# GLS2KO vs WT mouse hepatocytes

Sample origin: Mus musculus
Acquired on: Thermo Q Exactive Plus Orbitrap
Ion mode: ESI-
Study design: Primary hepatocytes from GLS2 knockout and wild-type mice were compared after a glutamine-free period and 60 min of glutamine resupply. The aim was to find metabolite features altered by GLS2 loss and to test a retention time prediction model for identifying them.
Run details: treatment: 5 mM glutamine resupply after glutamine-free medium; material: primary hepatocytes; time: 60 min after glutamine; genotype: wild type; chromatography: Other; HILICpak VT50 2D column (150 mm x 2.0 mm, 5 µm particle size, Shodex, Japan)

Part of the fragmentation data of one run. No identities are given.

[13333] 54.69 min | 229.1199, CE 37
# top, over 60%
85.030, 229.120
# high, 25 to 60%
63.035, 128.470, 143.589

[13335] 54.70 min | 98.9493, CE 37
# top, over 60%
98.949
# low, up to 5%
82.954

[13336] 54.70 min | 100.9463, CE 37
# top, over 60%
100.946
# low, up to 5%
84.951

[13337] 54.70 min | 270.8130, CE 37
# top, over 60%
126.905

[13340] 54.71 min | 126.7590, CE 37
# top, over 60%
126.905

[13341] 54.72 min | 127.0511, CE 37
# top, over 60%
126.905
# low, up to 5%
127.049

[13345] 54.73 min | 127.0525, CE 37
# top, over 60%
126.905
# low, up to 5%
127.049

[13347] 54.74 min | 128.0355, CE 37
# top, over 60%
128.036
# mid, 5 to 25%
65.807, 72.729, 85.092, 89.409, 99.788, 125.990

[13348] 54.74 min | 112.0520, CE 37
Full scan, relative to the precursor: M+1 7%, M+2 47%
# top, over 60%
112.052
# mid, 5 to 25%
55.690, 57.096, 72.404, 72.407, 80.688, 92.814, 94.651

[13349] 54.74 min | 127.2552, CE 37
# top, over 60%
126.905

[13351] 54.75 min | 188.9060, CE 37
# top, over 60%
51.490, 72.558, 126.905
# high, 25 to 60%
55.927, 63.821, 88.794, 121.017, 124.525

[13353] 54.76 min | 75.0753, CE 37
# top, over 60%
72.993

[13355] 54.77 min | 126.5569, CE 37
# top, over 60%
126.905

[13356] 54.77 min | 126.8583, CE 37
# top, over 60%
126.905
# low, up to 5%
127.049

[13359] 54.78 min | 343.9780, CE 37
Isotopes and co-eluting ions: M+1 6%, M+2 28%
# top, over 60%
98.949

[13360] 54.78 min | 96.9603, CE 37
# top, over 60%
96.960
# mid, 5 to 25%
71.346, 71.349, 79.958
# low, up to 5%
50.836, 77.426, 81.434

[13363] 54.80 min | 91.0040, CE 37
# top, over 60%
72.410
# high, 25 to 60%
78.371, 83.074

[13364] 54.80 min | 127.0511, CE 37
# top, over 60%
126.905
# low, up to 5%
127.050

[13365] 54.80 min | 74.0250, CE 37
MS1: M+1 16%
# top, over 60%
51.147, 52.545, 54.377, 55.599, 56.792, 60.663, 63.446, 63.948, 64.461, 66.937, 67.500, 69.711, 70.648, 71.497

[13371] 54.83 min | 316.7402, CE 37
# top, over 60%
316.740
# mid, 5 to 25%
126.905
# low, up to 5%
74.006, 303.800

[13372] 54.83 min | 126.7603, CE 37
# top, over 60%
126.905

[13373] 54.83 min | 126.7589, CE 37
# top, over 60%
126.905

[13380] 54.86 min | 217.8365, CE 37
# top, over 60%
217.837
# high, 25 to 60%
126.905
# mid, 5 to 25%
71.499, 71.503
# low, up to 5%
52.334, 60.305, 67.599, 187.431

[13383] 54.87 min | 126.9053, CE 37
# top, over 60%
126.905

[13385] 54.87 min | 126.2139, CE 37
# top, over 60%
126.212
# high, 25 to 60%
54.030, 76.791, 85.911, 95.318, 102.265

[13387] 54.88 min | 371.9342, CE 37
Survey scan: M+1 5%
# top, over 60%
126.905

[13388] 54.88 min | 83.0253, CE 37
# top, over 60%
83.025
# mid, 5 to 25%
71.115
# low, up to 5%
62.389, 65.299

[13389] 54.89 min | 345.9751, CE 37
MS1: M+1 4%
# top, over 60%
100.946
# mid, 5 to 25%
54.486, 56.051, 85.476, 85.708, 140.566, 158.304

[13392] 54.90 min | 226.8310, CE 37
# top, over 60%
99.926, 226.831
# low, up to 5%
140.889

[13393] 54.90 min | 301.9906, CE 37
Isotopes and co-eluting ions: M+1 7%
# top, over 60%
126.905
# low, up to 5%
99.507, 129.139, 131.209, 213.999

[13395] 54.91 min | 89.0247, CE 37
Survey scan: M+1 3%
# top, over 60%
89.025
# high, 25 to 60%
72.412

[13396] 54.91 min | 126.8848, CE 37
# top, over 60%
126.905
# low, up to 5%
127.050

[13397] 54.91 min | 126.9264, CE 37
# top, over 60%
126.905
# low, up to 5%
127.052

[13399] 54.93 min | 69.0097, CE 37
# top, over 60%
69.009
# high, 25 to 60%
59.706, 66.516

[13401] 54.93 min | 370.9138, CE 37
# top, over 60%
126.905
# mid, 5 to 25%
86.009, 113.056, 228.150, 235.117

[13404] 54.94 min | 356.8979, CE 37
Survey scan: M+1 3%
# top, over 60%
126.905

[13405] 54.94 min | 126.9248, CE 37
# top, over 60%
126.905

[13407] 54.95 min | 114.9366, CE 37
# top, over 60%
114.937
# low, up to 5%
51.133, 59.910, 72.524

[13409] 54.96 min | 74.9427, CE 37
# top, over 60%
72.993

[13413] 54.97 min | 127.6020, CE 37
# top, over 60%
56.652, 74.504, 81.024, 89.852, 118.323

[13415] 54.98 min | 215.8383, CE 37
# top, over 60%
215.838
# high, 25 to 60%
126.905

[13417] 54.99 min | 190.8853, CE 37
# top, over 60%
190.885
# high, 25 to 60%
174.890
# mid, 5 to 25%
67.038, 110.657
# low, up to 5%
78.431, 139.604

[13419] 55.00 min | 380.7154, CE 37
# top, over 60%
126.905
# mid, 5 to 25%
380.716

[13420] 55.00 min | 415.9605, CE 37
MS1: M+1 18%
# top, over 60%
126.905
# mid, 5 to 25%
71.245

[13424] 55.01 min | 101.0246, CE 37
# top, over 60%
84.951

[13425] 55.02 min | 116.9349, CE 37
# top, over 60%
116.935
# mid, 5 to 25%
73.030
# low, up to 5%
54.155, 56.168, 91.410, 102.436

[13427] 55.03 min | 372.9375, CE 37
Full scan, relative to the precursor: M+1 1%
# top, over 60%
126.905

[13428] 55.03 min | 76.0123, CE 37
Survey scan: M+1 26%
# top, over 60%
76.012
# high, 25 to 60%
71.638
# mid, 5 to 25%
56.073

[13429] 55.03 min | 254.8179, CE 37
# top, over 60%
126.905
# mid, 5 to 25%
254.818

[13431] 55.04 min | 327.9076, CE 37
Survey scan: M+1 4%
# top, over 60%
126.905

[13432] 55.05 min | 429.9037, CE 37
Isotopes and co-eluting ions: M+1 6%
# top, over 60%
126.905

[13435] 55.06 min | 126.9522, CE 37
# top, over 60%
126.905
# low, up to 5%
127.048

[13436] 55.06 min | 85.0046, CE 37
# top, over 60%
65.285, 70.858, 72.158, 85.004
# high, 25 to 60%
50.544

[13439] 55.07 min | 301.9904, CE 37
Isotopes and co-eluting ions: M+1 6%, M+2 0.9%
# top, over 60%
126.905
# low, up to 5%
102.056

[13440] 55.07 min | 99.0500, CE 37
# top, over 60%
82.954

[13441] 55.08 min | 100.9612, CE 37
# top, over 60%
84.951

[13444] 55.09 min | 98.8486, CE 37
# top, over 60%
82.955

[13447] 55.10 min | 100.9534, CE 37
# top, over 60%
84.952

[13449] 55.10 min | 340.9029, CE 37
# top, over 60%
126.905
# mid, 5 to 25%
50.506, 56.371, 59.421, 61.208, 62.591, 62.831, 63.509, 70.386, 71.329, 125.538, 252.261

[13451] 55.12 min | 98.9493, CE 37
# top, over 60%
98.949
# low, up to 5%
82.954
